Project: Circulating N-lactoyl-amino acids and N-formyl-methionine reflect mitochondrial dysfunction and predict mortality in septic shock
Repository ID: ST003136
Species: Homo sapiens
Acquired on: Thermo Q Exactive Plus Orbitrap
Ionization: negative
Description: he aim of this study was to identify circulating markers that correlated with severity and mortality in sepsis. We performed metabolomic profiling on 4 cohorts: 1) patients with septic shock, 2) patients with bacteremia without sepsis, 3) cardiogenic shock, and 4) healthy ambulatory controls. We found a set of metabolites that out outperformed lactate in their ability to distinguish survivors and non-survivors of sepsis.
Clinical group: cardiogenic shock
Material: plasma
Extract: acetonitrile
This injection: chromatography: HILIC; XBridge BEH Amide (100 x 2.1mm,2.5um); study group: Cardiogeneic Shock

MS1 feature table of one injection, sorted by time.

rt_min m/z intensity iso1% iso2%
6.56 88.988 8.0e5 - -
6.56 238.891 7.0e5 - -
6.56 218.905 4.8e5 - -
6.56 411.020 4.8e5 22 16
6.56 314.877 4.2e5 - -
6.56 338.854 2.0e5 - -
6.56 232.883 1.9e5 - -
6.56 458.803 1.8e5 - -
6.56 120.938 1.6e5 - -
6.56 248.973 1.6e5 - -
6.56 632.204 1.5e5 38 -
6.56 433.002 1.4e5 - -
6.56 134.916 1.2e5 - -
6.56 136.953 1.1e5 - -
6.56 180.942 9.1e4 - -
6.56 217.909 8.4e4 - -
6.56 508.987 6.7e4 - -
6.56 132.020 6.4e4 - -
6.56 394.005 6.1e4 - -
6.56 161.948 5.8e4 - -
6.56 360.836 5.3e4 - -
6.56 106.059 4.7e4 - -
6.56 260.966 4.7e4 - -
6.56 223.082 4.1e4 - -
6.56 672.901 4.0e4 - -
6.56 236.078 3.8e4 - -
6.58 358.841 3.2e5 - -
6.58 91.030 2.4e5 - -
6.58 478.790 2.4e5 - -
6.58 230.031 2.1e5 - -
6.58 227.104 2.0e5 - -
6.58 598.739 1.3e5 - -
6.58 500.772 1.0e5 - -
6.58 142.051 9.1e4 - -
6.58 312.823 6.6e4 - -
6.58 254.865 5.9e4 - -
6.58 620.721 5.7e4 - -
6.58 522.754 5.7e4 - -
6.58 418.779 4.1e4 - -
6.60 260.873 4.7e5 - -
6.60 176.934 3.5e5 - -
6.60 175.937 3.2e5 - -
6.60 114.933 2.4e5 - -
6.60 402.805 2.0e5 - -
6.60 380.823 1.9e5 - -
6.60 454.984 8.9e4 - -
6.60 216.918 7.4e4 - -
6.60 143.915 6.5e4 - -
6.60 574.933 5.3e4 - -
6.60 331.839 5.1e4 - -
6.60 552.951 5.0e4 - -
6.60 262.869 3.8e4 - -
6.62 194.906 5.5e5 - -
6.62 282.948 2.9e5 - -
6.62 117.016 1.8e5 - -
6.62 240.938 1.8e5 - -
6.62 303.083 1.0e5 - -
6.62 200.986 6.8e4 - -
6.62 476.966 6.0e4 - -
6.62 156.998 4.4e4 - -
6.64 172.958 8.0e5 - -
6.64 116.929 7.2e5 - -
6.64 165.040 7.1e5 - -
6.64 147.030 5.4e5 - -
6.64 193.035 3.4e5 - -
6.64 107.045 2.7e5 - -
6.64 246.981 2.7e5 - -
6.64 147.041 2.7e5 - -
6.64 146.046 2.2e5 - -
6.64 307.115 1.9e5 - -
6.64 204.971 1.7e5 - -
6.64 157.014 1.6e5 - -
6.64 328.984 1.1e5 - -
6.64 99.009 4.9e4 - -
6.66 92.035 7.6e5 - -
6.66 373.010 2.6e5 - -
6.66 106.041 6.8e4 - -
6.66 78.959 4.8e4 - -
6.68 405.028 3.6e5 - -
6.70 347.003 4.2e5 - -
6.70 636.085 1.9e5 - -
6.70 215.010 1.7e5 - -
6.72 187.072 9.1e5 - -
6.72 143.082 7.8e5 - -
6.72 159.114 7.5e5 - -
6.72 145.540 5.9e5 - -
6.72 643.104 5.6e5 39 -
6.72 203.104 5.4e5 - -
6.72 77.298 5.4e5 - -
6.72 157.098 5.2e5 - -
6.72 292.101 4.8e5 - -
6.72 114.056 4.0e5 - -
6.72 426.997 3.6e5 - -
6.72 86.025 3.6e5 - -
6.72 169.976 3.0e5 - -
6.72 73.023 2.3e5 - -
6.72 87.032 2.0e5 - -
6.72 290.747 2.0e5 - -
6.72 348.999 1.9e5 - -
6.72 201.088 1.7e5 - -
6.72 244.001 1.6e5 - -
6.72 189.088 1.5e5 - -
6.72 174.041 1.3e5 - -
6.72 294.084 1.3e5 - -
6.72 100.040 1.0e5 - -
6.74 165.009 9.0e5 - -
6.74 340.022 8.9e5 - -
6.74 989.104 6.4e5 37 -
6.74 82.259 4.6e5 - -
6.74 681.050 4.3e5 - -
6.74 697.016 3.8e5 - -
6.74 366.986 3.5e5 - -
6.74 168.006 3.3e5 - -
6.74 73.232 3.1e5 - -
6.74 337.021 2.7e5 - -
6.74 203.067 2.3e5 - -
6.74 311.019 1.9e5 - -
6.74 123.545 1.4e5 - -
6.74 115.076 1.2e5 - -
6.76 73.030 5.4e5 - -
6.76 369.060 4.3e5 - -
6.76 291.033 3.2e5 - -
6.78 83.025 7.9e5 - -
6.78 238.093 8.3e4 - -
6.80 205.035 9.0e5 - -
6.80 935.194 1.6e5 - -
6.80 149.009 1.2e5 - -
6.80 188.056 7.4e4 - -
6.80 162.049 3.8e4 - -
6.82 391.009 3.2e5 - -
6.82 461.081 4.7e4 - -
6.84 307.078 1.5e5 - -
6.84 314.054 9.0e4 - -
6.84 331.079 8.9e4 - -
6.84 224.971 5.3e4 - -
6.84 219.015 4.8e4 - -
6.84 207.051 4.7e4 - -
6.86 305.063 3.4e5 - -
6.86 272.071 1.5e5 - -
6.86 411.032 1.2e5 - -
6.86 126.017 1.1e5 - -
6.86 627.138 1.1e5 - -
6.86 235.046 9.1e4 - -
6.86 117.016 8.8e4 - -
6.86 957.174 7.5e4 - -
6.86 607.132 6.3e4 - -
6.86 158.993 6.2e4 - -
6.86 120.057 4.9e4 - -
6.86 367.028 4.5e4 - -
6.86 334.125 3.8e4 - -
6.88 73.030 5.9e5 - -
6.88 117.019 1.7e5 - -
6.88 665.085 1.6e5 28 -
6.88 343.053 1.0e5 - -
6.88 703.033 9.8e4 26 -
6.88 401.069 9.0e4 - -
6.88 126.905 7.1e4 - -
6.88 427.009 5.7e4 - -
6.88 191.034 5.3e4 - -
6.88 181.045 5.1e4 - -
6.88 256.236 4.2e4 - -
6.88 372.971 4.1e4 - -
6.90 449.153 6.5e5 20 -
6.90 209.030 3.0e5 10 -
6.90 280.043 9.5e4 - -
6.90 191.004 5.0e4 - -
6.90 191.039 4.5e4 - -
6.92 294.993 2.7e5 10 -
6.92 351.021 8.5e4 - -
6.92 293.998 8.1e4 - -
6.92 158.989 5.2e4 - -
6.92 250.987 4.8e4 - -
6.92 649.120 4.8e4 - -
6.92 130.023 4.4e4 - -
6.94 147.030 6.4e5 7 -
6.94 433.014 2.9e5 - -
6.94 91.030 2.2e5 - -
6.94 255.233 1.5e5 - -
6.94 392.131 1.1e5 - -
6.94 687.067 8.5e4 - -
6.94 137.036 7.8e4 - -
6.94 725.015 5.2e4 - -
6.96 335.047 4.3e5 12 7
6.96 196.976 2.9e5 - -
6.96 115.004 1.6e5 - -
6.96 247.057 9.2e4 - -
6.96 261.073 8.9e4 - -
6.96 118.942 8.9e4 - -
6.96 503.162 7.4e4 - -
6.96 563.183 7.1e4 - -
6.96 515.018 6.3e4 - -
6.96 141.023 4.5e4 - -
6.96 473.007 4.3e4 - -
6.96 709.049 4.1e4 - -
6.96 417.163 4.0e4 - -
6.96 671.103 3.9e4 - -
6.96 341.109 3.8e4 - -
6.98 99.007 6.8e5 - -
6.98 373.003 8.9e4 - -
6.98 360.105 8.2e4 - -
